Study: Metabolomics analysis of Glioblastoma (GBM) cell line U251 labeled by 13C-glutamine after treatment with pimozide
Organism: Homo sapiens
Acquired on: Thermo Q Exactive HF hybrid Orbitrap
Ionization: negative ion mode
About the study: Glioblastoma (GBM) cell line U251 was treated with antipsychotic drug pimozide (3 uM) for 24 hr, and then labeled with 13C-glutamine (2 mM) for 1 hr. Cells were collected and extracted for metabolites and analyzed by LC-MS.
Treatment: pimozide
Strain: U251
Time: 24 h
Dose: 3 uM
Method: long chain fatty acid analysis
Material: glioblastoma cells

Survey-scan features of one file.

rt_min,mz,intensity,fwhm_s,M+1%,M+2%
12.50,358.973,1.2e5,7,-,-
12.50,311.202,1.2e5,3,-,-
12.50,626.316,2.1e5,3,43,-
12.50,494.362,1.7e5,3,21,-
12.50,576.321,1.6e5,12,-,-
12.50,622.372,1.4e5,3,-,-
12.50,552.385,1.1e5,2,-,-
12.50,412.344,9.4e4,3,-,-
12.50,650.402,9.5e4,3,-,-
12.51,547.299,2.1e5,5,-,-
12.51,551.383,3.8e5,3,-,-
12.51,636.387,1.8e5,4,35,-
12.52,508.331,1.7e5,3,-,-
12.52,374.263,1.4e5,3,-,-
12.53,556.307,2.0e5,5,31,-
12.53,345.245,2.5e5,3,27,-
12.53,356.281,1.9e5,3,-,-
12.53,367.286,1.7e5,4,-,-
12.53,388.279,1.4e5,3,-,-
12.53,680.417,9.3e4,6,-,-
12.53,299.260,3.6e5,3,-,-
12.53,359.243,1.3e5,3,-,-
12.54,358.239,5.1e5,3,-,-
12.54,237.186,6.8e5,3,17,-
12.54,434.321,9.4e4,4,-,-
12.55,433.317,3.6e5,5,-,-
12.55,448.336,9.1e4,4,-,-
12.55,370.145,1.4e5,3,23,-
12.56,263.202,4.4e5,3,21,-
12.56,638.405,1.3e5,3,-,-
12.56,447.333,3.2e5,5,-,-
12.56,584.350,1.2e5,3,-,-
12.56,275.202,3.1e5,3,20,-
12.56,676.382,3.0e5,4,40,-
12.56,497.288,2.9e5,29,26,-
12.56,597.387,2.0e5,3,-,-
12.57,476.279,3.6e5,19,-,-
12.57,662.367,1.8e5,4,34,-
12.57,666.309,3.7e5,4,-,-
12.57,592.383,2.6e5,3,25,-
12.57,534.356,2.5e5,4,-,-
12.57,323.145,1.5e5,3,-,-
12.57,403.307,2.6e5,3,28,-
12.57,417.322,2.4e5,3,31,-
12.57,690.441,1.1e5,1,-,-
12.58,650.441,1.0e5,3,-,-
12.58,249.186,1.0e5,3,-,-
12.59,637.337,1.2e5,10,-,-
12.60,564.241,4.7e5,3,35,13
12.60,651.343,4.3e5,12,-,-
12.60,435.211,1.6e5,4,-,-
12.61,532.301,3.3e5,3,30,-
12.61,546.324,2.0e5,3,20,-
12.61,377.274,1.5e5,3,-,-
12.61,363.231,1.1e5,3,-,-
12.61,391.289,1.5e5,3,-,-
12.61,477.282,8.9e4,7,-,-
12.62,370.260,2.6e5,3,13,-
12.62,308.198,1.1e5,5,-,-
12.63,356.281,1.0e5,4,-,-
12.64,225.186,2.7e5,4,17,-
12.64,634.370,1.4e5,3,-,-
12.64,429.286,9.7e4,2,-,-
12.64,492.345,9.6e4,3,-,-
12.65,372.161,2.0e5,3,24,-
12.65,468.206,1.7e5,3,36,-
12.65,624.299,1.5e5,3,-,-
12.65,494.325,2.1e5,3,30,-
12.65,563.381,5.9e5,8,33,10
12.65,415.324,3.2e5,3,36,-
12.66,410.291,1.8e5,3,15,-
12.66,582.321,1.6e5,3,-,-
12.67,403.307,2.1e5,3,28,-
12.67,417.322,2.1e5,3,-,-
12.67,321.244,1.7e5,4,27,-
12.67,375.276,1.5e5,3,-,-
12.67,361.260,1.4e5,3,27,-
12.68,412.246,1.7e5,6,-,-
12.68,431.301,1.5e5,3,-,-
12.68,445.317,1.1e5,4,-,-
12.69,507.329,2.2e5,3,-,-
12.69,547.283,1.5e5,13,-,-
12.69,588.330,1.4e5,8,-,-
12.69,283.228,1.0e5,5,-,-
12.69,682.329,1.2e5,14,-,-
12.70,550.316,6.9e5,11,32,-
12.70,539.318,2.4e5,14,-,-
12.70,666.437,1.1e5,7,40,-
12.70,579.390,2.8e5,3,36,-
12.70,216.854,9.7e4,15,-,-
12.70,582.378,6.2e5,5,33,7
12.71,680.417,9.4e4,7,33,-
12.71,597.396,1.3e5,6,-,-
12.71,509.348,8.5e4,3,21,-
12.71,652.421,1.7e5,6,40,-
12.72,503.374,5.3e5,3,35,10
12.72,489.358,4.0e5,3,34,-
12.72,692.418,1.2e5,8,-,-
12.73,562.354,8.8e4,7,-,-
12.74,642.437,3.0e5,3,36,-
